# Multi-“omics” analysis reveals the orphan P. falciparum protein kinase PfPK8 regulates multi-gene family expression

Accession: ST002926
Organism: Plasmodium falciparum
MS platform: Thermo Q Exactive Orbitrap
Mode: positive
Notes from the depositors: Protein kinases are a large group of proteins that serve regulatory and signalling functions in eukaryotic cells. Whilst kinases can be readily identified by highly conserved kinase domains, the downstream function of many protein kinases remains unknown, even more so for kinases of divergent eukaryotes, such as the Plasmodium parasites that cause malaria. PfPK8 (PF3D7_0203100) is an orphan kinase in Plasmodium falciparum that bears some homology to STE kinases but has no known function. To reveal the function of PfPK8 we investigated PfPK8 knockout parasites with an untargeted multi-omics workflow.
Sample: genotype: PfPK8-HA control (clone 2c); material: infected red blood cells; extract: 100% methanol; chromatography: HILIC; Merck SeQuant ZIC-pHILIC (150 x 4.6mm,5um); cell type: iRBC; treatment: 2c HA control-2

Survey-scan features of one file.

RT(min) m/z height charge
5.58 833.241 4.5e5 -
5.58 722.560 4.5e5 -
5.58 788.693 3.6e5 -
5.58 340.348 2.7e5 -
5.58 1132.305 2.6e5 -
5.58 124.039 2.6e5 -
5.58 85.842 1.6e5 -
5.61 1055.295 6.1e5 -
5.62 801.618 2.4e5 -
5.64 1056.292 8.4e5 -
5.64 101.071 1.7e5 -
5.65 761.441 7.3e5 -
5.65 795.573 6.7e5 -
5.65 788.462 6.1e5 -
5.65 146.980 5.9e5 -
5.65 250.118 5.3e5 -
5.65 734.638 3.0e5 -
5.65 1202.328 2.5e5 -
5.65 587.544 2.2e5 -
5.67 86.066 6.1e5 -
5.67 800.614 5.0e5 -
5.67 663.574 4.4e5 -
5.67 111.044 1.7e5 -
5.69 577.519 8.7e5 -
5.69 664.586 4.8e5 -
5.69 609.527 4.6e5 -
5.69 87.287 4.5e5 -
5.69 922.781 4.2e5 -
5.69 350.317 4.1e5 -
5.69 903.817 3.9e5 -
5.69 924.799 1.9e5 -
5.69 793.559 1.8e5 -
5.70 260.149 6.8e5 -
5.72 907.261 5.0e5 -
5.72 190.107 2.2e5 -
5.72 197.152 1.7e5 -
5.73 453.343 2.2e5 -
5.75 179.106 4.2e5 -
5.77 761.734 9.4e5 -
5.77 219.134 4.7e5 -
5.77 1205.324 4.4e5 -
5.77 333.291 4.3e5 -
5.77 369.240 2.6e5 -
5.77 536.166 2.4e5 -
5.77 983.270 2.2e5 -
5.77 172.169 1.9e5 -
5.77 90.409 1.5e5 -
5.78 215.139 9.4e5 -
5.78 336.326 4.1e5 -
5.78 587.543 4.1e5 -
5.78 735.504 2.5e5 -
5.78 684.553 1.9e5 -
5.78 171.101 1.8e5 -
5.80 1129.313 6.4e5 -
5.80 1203.332 3.8e5 -
5.80 87.397 2.6e5 -
5.81 760.770 8.7e5 -
5.81 758.642 2.3e5 -
5.83 86.066 5.4e5 -
5.83 87.287 4.4e5 -
5.83 678.507 2.2e5 -
5.83 759.501 2.1e5 -
5.84 384.187 8.2e5 -
5.86 343.161 5.0e5 -
5.86 760.356 4.0e5 -
5.86 220.117 3.9e5 -
5.86 664.584 3.9e5 -
5.86 161.096 1.8e5 -
5.86 101.071 1.7e5 -
5.87 816.639 3.6e5 -
5.89 752.560 7.2e5 -
5.89 302.149 4.1e5 -
5.89 87.846 2.4e5 -
5.89 904.828 2.2e5 -
5.89 239.237 1.9e5 -
5.89 844.739 1.7e5 -
5.91 833.240 2.0e5 -
5.92 86.066 5.4e5 -
5.94 1204.327 5.8e5 1
5.94 792.635 5.2e5 -
5.94 598.540 4.0e5 -
5.94 627.576 2.1e5 -
5.94 793.556 1.9e5 -
5.94 350.316 1.5e5 -
5.97 615.404 3.4e5 -
5.99 708.544 4.3e5 -
6.00 1132.305 3.8e5 -
6.00 250.188 3.5e5 -
6.00 90.408 1.2e5 -
6.02 496.340 3.1e5 -
6.02 587.544 3.1e5 -
6.02 759.501 1.8e5 -
6.05 734.638 2.5e5 -
6.05 815.628 2.3e5 -
6.05 755.539 1.6e5 -
6.05 401.341 1.5e5 -
6.06 722.560 3.1e5 -
6.08 151.096 4.9e5 -
6.08 214.090 4.4e5 -
6.08 343.161 3.2e5 -
